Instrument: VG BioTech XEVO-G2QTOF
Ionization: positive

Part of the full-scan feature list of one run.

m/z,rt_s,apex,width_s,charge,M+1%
186.957,152,2.4e2,7,-,-
645.331,152,1.8e2,1,-,-
584.283,152,1.7e2,1,-,-
171.990,152,2.7e2,2,-,-
194.117,152,1.9e2,3,-,-
646.329,152,1.7e2,3,-,-
839.306,152,1.6e2,2,-,-
169.087,152,1.6e2,2,-,-
438.152,153,3.8e2,1,-,-
156.965,153,1.6e2,5,-,-
224.092,153,8.3e2,2,-,-
121.062,153,3.1e2,3,-,-
402.209,153,2.6e2,2,-,-
476.132,153,2.3e2,3,-,-
483.178,153,2.0e2,2,-,-
176.070,153,1.8e2,5,-,-
449.132,153,1.4e2,4,-,-
240.161,153,4.8e2,3,-,-
163.035,153,2.6e2,2,-,-
138.091,153,1.4e2,3,-,-
157.049,153,1.3e2,6,-,-
199.058,154,4.0e2,3,-,-
658.155,154,2.3e2,5,-,-
232.154,154,1.7e2,3,-,-
155.067,154,1.7e2,2,-,-
137.059,154,1.4e2,2,-,-
202.945,154,1.9e2,3,-,-
204.031,155,6.6e2,3,-,-
335.110,155,4.2e2,4,-,-
281.099,155,4.0e2,3,-,-
135.103,155,2.4e2,3,-,-
342.217,155,2.3e2,5,-,-
110.019,155,2.5e2,3,-,-
449.160,155,1.8e2,6,-,-
171.100,157,2.3e2,4,-,-
113.962,157,2.2e2,5,-,-
454.651,157,1.6e2,4,-,-
102.013,157,1.4e2,3,-,-
387.143,157,1.3e2,5,-,-
115.075,157,3.7e2,5,-,-
474.176,157,2.5e2,4,-,-
690.272,157,2.4e2,3,-,-
111.020,157,2.1e2,5,-,-
158.115,157,1.5e2,4,-,-
515.123,157,3.3e2,4,-,-
603.217,157,3.1e2,4,-,-
453.634,157,2.7e2,3,-,-
177.052,157,2.5e2,4,-,-
229.149,157,2.1e2,5,-,-
488.246,157,2.0e2,3,-,-
355.108,157,1.3e2,5,-,-
130.965,157,4.0e2,5,-,-
229.154,157,3.5e2,8,-,-
690.250,157,2.7e2,4,-,-
281.146,157,1.7e2,3,-,-
261.057,157,1.5e2,2,-,-
112.017,157,1.4e2,3,-,-
240.090,158,2.0e2,2,-,-
130.007,158,2.7e2,2,-,-
375.182,158,2.4e2,3,-,-
384.157,158,2.1e2,2,-,-
249.126,158,1.4e2,3,-,-
363.101,158,1.6e2,2,-,-
709.195,159,4.7e2,4,-,-
515.115,159,2.7e2,8,1,39
137.060,159,2.3e2,5,-,-
710.189,159,2.1e2,5,-,-
660.248,159,5.2e2,5,-,-
224.128,159,4.7e2,3,-,-
487.255,159,4.0e2,5,-,-
449.042,159,2.7e2,5,-,-
602.198,159,1.9e2,3,-,-
453.649,159,1.6e2,3,-,-
130.050,159,1.6e2,5,-,-
154.989,159,1.5e2,2,-,-
822.305,159,4.1e2,3,-,-
408.011,159,3.3e2,3,1,34
151.075,159,2.9e2,4,-,-
279.131,159,2.0e2,9,-,-
377.080,159,1.5e2,6,-,-
705.164,159,1.4e2,3,-,-
762.113,160,6.8e2,6,-,-
288.013,160,2.7e2,6,-,-
462.190,160,2.1e2,3,-,-
111.043,160,1.9e2,10,-,-
631.186,160,1.8e2,7,-,-
617.229,160,1.6e2,4,-,-
137.056,160,1.6e2,3,-,-
145.028,161,6.3e2,6,-,-
165.054,161,3.4e2,6,-,-
353.076,161,2.8e2,8,-,-
517.124,161,2.4e2,4,-,-
335.071,161,2.4e2,7,-,-
328.121,161,2.1e2,7,-,-
120.995,161,1.9e2,5,-,-
133.027,161,1.9e2,5,-,-
129.053,161,1.9e2,5,-,-
1115.193,162,5.4e2,5,1,101
500.239,162,5.2e2,7,1,48
358.209,162,4.8e2,5,-,-
